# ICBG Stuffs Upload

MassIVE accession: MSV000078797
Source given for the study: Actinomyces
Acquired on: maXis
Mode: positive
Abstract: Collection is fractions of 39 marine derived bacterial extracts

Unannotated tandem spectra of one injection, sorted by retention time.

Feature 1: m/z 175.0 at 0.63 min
peak_mz	157.0	175.0	139.0	123.0	147.5	143.5	85.7	114.3	125.5	89.0	103.5	134.5	159.0	121.0
RelativeIntensity	999	753	718	463	268	246	238	238	225	212	212	212	208	199

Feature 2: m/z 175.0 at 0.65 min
peak_mz	157.0	175.0	139.0	125.0	159.0	141.0	134.0	128.1	129.0	98.0	111.7	89.0	156.9	141.0
RelativeIntensity	999	760	629	609	477	320	309	289	274	264	264	259	259	254

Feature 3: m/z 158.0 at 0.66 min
peak_mz	134.0	125.0	143.0	107.0	143.5	116.0	125.5	89.0	99.0	116.4	135.0	143.5	135.9	153.0
RelativeIntensity	999	872	491	484	476	436	436	428	412	412	412	404	396	396

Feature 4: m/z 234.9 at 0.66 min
peak_mz	234.9	198.9	186.9	222.9	201.9	196.5	216.9	217.9	179.2	212.9	62.1	112.9	170.0	151.0
RelativeIntensity	999	819	634	389	383	359	353	347	335	317	311	311	305	299

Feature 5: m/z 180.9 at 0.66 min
peak_mz	143.0	166.0	134.9	96.0	98.0	148.1	154.9	134.0
RelativeIntensity	999	621	599	566	500	444	322	266

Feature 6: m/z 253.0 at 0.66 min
peak_mz	198.9	234.9	216.9	183.9	239.9	200.9	235.9	213.5	121.8	230.9	149.9	158.9	168.9	193.9
RelativeIntensity	999	973	554	424	373	368	357	321	300	285	274	264	264	264

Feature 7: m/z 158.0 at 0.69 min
peak_mz	125.0	134.0	134.5	135.0	152.9	118.9	134.9	145.0	107.5	98.0	107.0	143.0	116.0	118.0
RelativeIntensity	999	703	611	408	381	361	361	361	348	342	335	329	322	322

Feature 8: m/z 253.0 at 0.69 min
peak_mz	234.9	216.9	198.9	235.0	199.9	218.9	139.0	253.0	236.9	174.4	252.9	236.0	176.9	174.5
RelativeIntensity	999	895	881	373	357	303	239	239	232	229	229	195	192	188

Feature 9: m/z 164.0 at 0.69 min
peak_mz	134.0	125.0	46.6	143.5	89.5	116.0	125.1	84.8	80.2	153.0	107.0	143.0	134.5	134.9
RelativeIntensity	999	991	542	533	483	483	483	466	440	440	415	415	356	339

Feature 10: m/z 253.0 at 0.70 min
peak_mz	235.0	198.9	253.0	212.9	208.9	216.9	150.9	218.9	236.0	180.9	237.0	49.5	214.9	116.9
RelativeIntensity	999	571	371	293	257	252	234	200	195	184	145	140	135	132

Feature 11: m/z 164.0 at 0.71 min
peak_mz	153.0	116.0	155.0	134.5	134.0	143.0	133.1	88.9	134.0	98.0	125.0	116.9	127.9	164.1
RelativeIntensity	999	500	477	424	401	386	363	348	340	325	318	310	310	310

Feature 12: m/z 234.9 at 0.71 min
peak_mz	216.9	198.9	235.0	151.0	73.3	175.5	164.9	231.9	70.4	98.0	139.0	174.9	194.4	180.9
RelativeIntensity	999	647	430	335	318	318	307	301	296	285	285	285	279	273

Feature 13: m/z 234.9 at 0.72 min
peak_mz	216.9	198.9	200.9	180.9	160.9	234.9	144.9	132.9	198.8	202.8	50.0	175.0	196.4	105.3
RelativeIntensity	999	993	632	559	536	457	403	397	397	385	355	349	349	325

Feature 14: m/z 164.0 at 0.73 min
peak_mz	134.0	116.0	56.2	107.5	98.0	107.0	125.0	144.5	155.5	89.0	118.9	144.0	116.0	143.0
RelativeIntensity	999	446	407	407	392	392	384	384	361	353	353	338	330	330

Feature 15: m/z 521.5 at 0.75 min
peak_mz	305.9	174.6	403.8	131.5	404.5	259.0	452.0	321.9	448.8	331.0	392.0	369.9	379.8	278.6
RelativeIntensity	999	936	872	840	824	809	714	698	666	650	650	634	634	602

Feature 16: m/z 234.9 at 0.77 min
peak_mz	198.9	216.9	234.9	168.9	116.9	196.9	199.9	133.0	204.4	200.9	178.9	217.0	232.0	149.0
RelativeIntensity	999	706	618	360	332	328	325	282	244	226	205	205	201	198

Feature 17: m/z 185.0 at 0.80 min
peak_mz	143.0	107.0	98.0	134.0	164.0	107.8	135.0	134.5	137.4	144.5	98.5	105.0	143.5	125.0
RelativeIntensity	999	955	848	628	465	402	396	383	371	371	339	339	339	320

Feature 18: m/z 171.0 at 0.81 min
peak_mz	134.9	116.9	153.0	134.0	104.0	143.0	164.0	107.5	56.3	49.7	119.9	101.0	160.3	134.1
RelativeIntensity	999	487	474	422	357	357	318	305	279	240	227	201	143	117

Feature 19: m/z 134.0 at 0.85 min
peak_mz	134.0	116.9	116.0	104.9	118.1	123.0	129.9	114.6	120.9
RelativeIntensity	999	735	565	490	415	386	339	330	302

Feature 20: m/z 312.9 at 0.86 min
peak_mz	294.9	230.9	258.9	295.9	119.1	176.6	295.0	313.0	259.9	312.9	247.4	127.1	215.9	240.9
RelativeIntensity	999	477	416	416	401	401	401	363	356	356	348	340	340	340

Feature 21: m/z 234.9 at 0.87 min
peak_mz	216.9	234.9	199.9	198.9	158.9	175.0	132.9	181.9	184.9	204.9	222.9	132.9	134.9	157.0
RelativeIntensity	999	639	632	558	455	455	441	441	441	404	397	389	375	375

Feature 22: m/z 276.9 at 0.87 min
peak_mz	235.0	134.9	216.9	194.9	180.9	99.5	232.9	176.9	260.2	198.9	145.0	140.9	58.8	189.0
RelativeIntensity	999	939	841	791	712	613	603	564	564	554	544	534	504	475

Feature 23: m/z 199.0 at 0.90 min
peak_mz	175.0	157.0	139.0	159.0	173.1	107.0	88.5	121.0	141.0	176.0	115.5	117.9	132.0	127.5
RelativeIntensity	999	668	646	256	231	181	175	172	169	162	156	156	153	150

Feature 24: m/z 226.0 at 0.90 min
peak_mz	157.0	139.0	105.0	116.9	104.8	220.9	196.9	140.0	148.9	185.0	187.0	121.0	200.9	141.3
RelativeIntensity	999	634	577	567	557	557	519	500	480	480	432	423	423	413

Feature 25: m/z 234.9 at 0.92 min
peak_mz	235.0	198.9	59.1	194.9	200.2	167.5	180.9	112.4	191.7	111.1	142.0	212.9	218.9	171.0
RelativeIntensity	999	360	317	261	261	252	248	243	243	239	235	235	230	226

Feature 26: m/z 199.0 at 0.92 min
peak_mz	175.0	141.0	139.0	177.0	153.0	139.9	107.8	72.5	118.9	124.3	182.5	194.9	121.5	157.0
RelativeIntensity	999	592	579	542	512	487	370	339	339	339	339	327	321	314

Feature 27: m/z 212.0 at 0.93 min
peak_mz	143.0	134.0	116.9	125.0	98.0	142.0	132.9	169.9	117.0	173.0	116.0	89.0	141.1	99.0
RelativeIntensity	999	683	606	438	419	419	412	406	387	387	380	374	367	354

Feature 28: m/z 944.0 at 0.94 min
peak_mz	944.0	800.3	644.7	590.7	507.5	768.6	830.7	658.0	651.1	779.8	762.0	546.0	862.7	943.7
RelativeIntensity	999	568	486	440	403	403	367	348	330	330	321	275	275	229

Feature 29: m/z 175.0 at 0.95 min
peak_mz	157.0	175.0	139.0	98.0	73.0	140.0	151.0	83.3	125.0	73.8	134.0	68.0	116.9	126.0
RelativeIntensity	999	661	590	493	422	363	363	357	357	350	350	344	344	344

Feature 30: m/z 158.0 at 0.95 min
peak_mz	134.0	98.0	134.5	125.0	116.0	134.9	153.0	89.0	143.5	117.0	126.0	61.6	121.0	89.5
RelativeIntensity	999	820	761	695	655	516	476	437	437	417	417	370	344	337

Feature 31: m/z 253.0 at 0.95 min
peak_mz	235.0	198.9	216.9	253.0	180.9	208.9	230.9	168.9	121.9	97.0	76.5	200.9	209.9	239.9
RelativeIntensity	999	853	479	324	314	255	221	212	193	190	187	187	187	187

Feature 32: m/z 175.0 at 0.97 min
peak_mz	175.0	139.0	125.0	134.9	164.5	157.0	120.6	158.0	135.0	134.0	165.6	123.0	123.9	104.9
RelativeIntensity	999	834	500	468	436	404	313	313	282	276	260	250	250	244

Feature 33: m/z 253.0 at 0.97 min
peak_mz	234.9	198.9	216.9	180.9	236.0	235.9	236.9	153.0	178.9	217.9	231.4	117.9	211.0	65.5
RelativeIntensity	999	729	382	379	307	257	244	201	195	195	191	181	178	175

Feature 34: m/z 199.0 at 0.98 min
peak_mz	175.0	139.0	158.0	122.9	159.0	57.4	151.0	158.0	177.0	149.5	140.0	134.9	176.0	141.0
RelativeIntensity	999	814	398	328	314	296	296	291	273	240	236	227	227	222

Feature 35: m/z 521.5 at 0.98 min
peak_mz	95.0	377.9	439.8	431.7	408.9	416.4	321.5	50.1	442.9	402.8	349.6	371.8	236.9	494.8
RelativeIntensity	999	960	960	941	922	903	884	864	864	826	807	807	768	768

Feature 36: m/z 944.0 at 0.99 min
peak_mz	944.0	944.1	338.5	452.0	708.2	396.0	675.8	450.8	722.7	879.6	619.7	902.0	942.1	403.2
RelativeIntensity	999	481	383	338	315	285	285	278	255	248	225	218	218	203

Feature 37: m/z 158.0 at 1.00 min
peak_mz	134.0	143.0	118.9	125.0	98.0	107.0	116.9	116.5	99.0	140.2	121.9	154.9	135.9	120.9
RelativeIntensity	999	969	781	673	623	623	594	504	495	495	455	445	435	415

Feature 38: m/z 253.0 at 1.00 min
peak_mz	234.9	216.9	208.9	198.9	253.0	75.3	61.2	137.1	161.9	141.3	197.9	218.9	114.0	131.0
RelativeIntensity	999	541	357	339	315	193	181	178	175	166	166	166	164	158

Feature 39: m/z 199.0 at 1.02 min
peak_mz	139.0	175.0	157.0	177.0	141.0	159.0	123.0	121.0	176.0	134.9	72.0	74.7	195.0	111.0
RelativeIntensity	999	647	644	490	461	263	232	226	223	198	183	183	172	169

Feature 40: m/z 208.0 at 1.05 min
peak_mz	134.9	151.0	98.0	159.0	161.5	187.0	53.0	123.0	176.9	168.9	139.0	147.3	179.0	93.0
RelativeIntensity	999	699	688	655	655	644	599	577	566	555	544	544	544	533

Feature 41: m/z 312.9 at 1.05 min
peak_mz	269.9	258.9	276.9	296.9	78.6	307.9	284.9	280.4	201.0	135.1	171.0	308.9	226.9	295.9
RelativeIntensity	999	948	866	693	530	530	510	489	479	469	469	469	459	459

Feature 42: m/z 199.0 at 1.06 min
peak_mz	175.0	157.0	141.0	122.9	139.0	177.0	159.0	121.0	154.2	63.5	140.0	103.6	63.7	83.0
RelativeIntensity	999	434	377	337	320	314	288	223	188	180	177	174	166	157

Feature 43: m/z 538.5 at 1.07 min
peak_mz	330.5	386.5	339.5	282.5	428.8	434.8	374.8	435.9	348.5	451.5	396.0	329.5	335.9	428.9
RelativeIntensity	999	603	528	519	519	519	481	481	471	471	462	443	434	424

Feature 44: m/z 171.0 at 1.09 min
peak_mz	116.9	134.0	153.0	134.9	143.0	92.4	155.0	125.5	107.0	115.4	143.9	171.0	86.3	136.9
RelativeIntensity	999	681	414	368	299	253	244	212	203	203	193	189	180	180

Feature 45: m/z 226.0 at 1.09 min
peak_mz	185.0	157.0	137.9	105.0	175.0	53.3	200.9	121.0	159.0	167.0	166.9	139.0	141.0	186.9
RelativeIntensity	999	606	393	386	338	324	310	303	296	282	276	262	255	255

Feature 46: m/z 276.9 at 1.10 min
peak_mz	234.9	134.9	153.0	104.9	117.9	217.0	198.9	60.7	84.5	180.9	81.2	232.9	116.9	217.8
RelativeIntensity	999	698	634	500	491	468	436	428	420	420	412	404	380	380

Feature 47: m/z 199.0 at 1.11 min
peak_mz	157.0	159.0	175.0	139.0	141.0	140.0	177.0	123.0	120.9	176.0	152.8	164.9	195.0	86.9
RelativeIntensity	999	722	714	675	459	420	398	385	320	277	242	234	234	221

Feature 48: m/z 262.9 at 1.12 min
peak_mz	216.9	213.9	217.9	144.3	253.0	137.0	193.5	227.9	232.4	102.5	220.9	235.0	198.9	160.9
RelativeIntensity	999	777	699	633	621	588	555	544	544	533	522	522	511	500

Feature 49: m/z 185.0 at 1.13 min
peak_mz	107.0	116.0	143.0	98.0	135.0	134.0	125.0	175.0	116.5	157.0	66.4	129.4	125.0	141.1
RelativeIntensity	999	790	712	692	673	640	536	503	470	398	392	392	346	346

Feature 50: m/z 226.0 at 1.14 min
peak_mz	121.0	105.0	149.0	175.0	185.0	160.9	167.0	46.8	184.9	155.0	157.0	191.5	191.9	127.0
RelativeIntensity	999	968	714	714	714	612	550	489	489	459	459	418	418	408

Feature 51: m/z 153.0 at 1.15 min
peak_mz	116.9	129.5	134.9	114.5	153.0
RelativeIntensity	999	495	443	434	313

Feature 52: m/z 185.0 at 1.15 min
peak_mz	134.0	125.0	98.0	135.0	117.0	116.0	143.0	112.0	107.0	155.5	119.4	146.0	46.9	180.9
RelativeIntensity	999	630	476	453	355	350	313	303	280	280	275	257	233	233

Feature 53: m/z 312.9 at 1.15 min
peak_mz	276.9	294.9	273.4	291.4	278.9	281.9	290.9	260.9	300.9	269.9	299.9	238.9	267.9	124.2
RelativeIntensity	999	771	517	508	500	491	473	464	464	456	447	430	430	403

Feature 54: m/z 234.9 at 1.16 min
peak_mz	235.0	216.9	180.9	198.9	186.9	209.9	140.9	143.0	193.9	175.0	102.4	157.0	230.9	116.5
RelativeIntensity	999	778	488	482	465	443	363	358	346	329	318	318	318	312

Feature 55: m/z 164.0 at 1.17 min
peak_mz	143.0	134.0	138.9	117.0	125.0	116.0	107.0	89.0	164.0	79.4	62.1	89.0	134.9	138.0
RelativeIntensity	999	462	428	415	394	353	326	320	320	313	306	292	292	190

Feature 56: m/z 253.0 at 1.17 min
peak_mz	235.0	198.9	216.9	253.0	236.9	212.9	160.6	229.9	253.0	57.6	149.0	252.9	199.9	165.9
RelativeIntensity	999	595	520	470	300	164	150	148	136	134	134	129	125	120

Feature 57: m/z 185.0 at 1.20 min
peak_mz	134.0	125.0	143.0	116.0	176.0	175.0	177.0	98.0	107.0	96.4	173.0	125.5	143.5	98.0
RelativeIntensity	999	638	377	350	324	320	313	257	242	220	216	212	201	198

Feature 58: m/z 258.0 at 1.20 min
peak_mz	218.9	236.9	216.9	234.9	107.0	238.9	176.9	116.9	198.9	94.5	113.1	134.9	195.4	125.0
RelativeIntensity	999	837	743	692	538	487	470	410	410	341	341	333	333	324

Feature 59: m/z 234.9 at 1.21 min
peak_mz	234.9	198.9	121.0	204.0	172.0	169.0	63.9	155.5	73.5	216.9	92.9	173.9	193.5	212.9
RelativeIntensity	999	925	721	684	620	564	537	537	527	527	509	509	500	472

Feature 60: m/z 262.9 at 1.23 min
peak_mz	198.9	212.9	189.9	218.9	245.9	230.9	216.9	225.4	162.9	247.1	108.8	116.9	234.0	133.2
RelativeIntensity	999	512	487	438	405	396	388	380	371	363	355	347	314	305
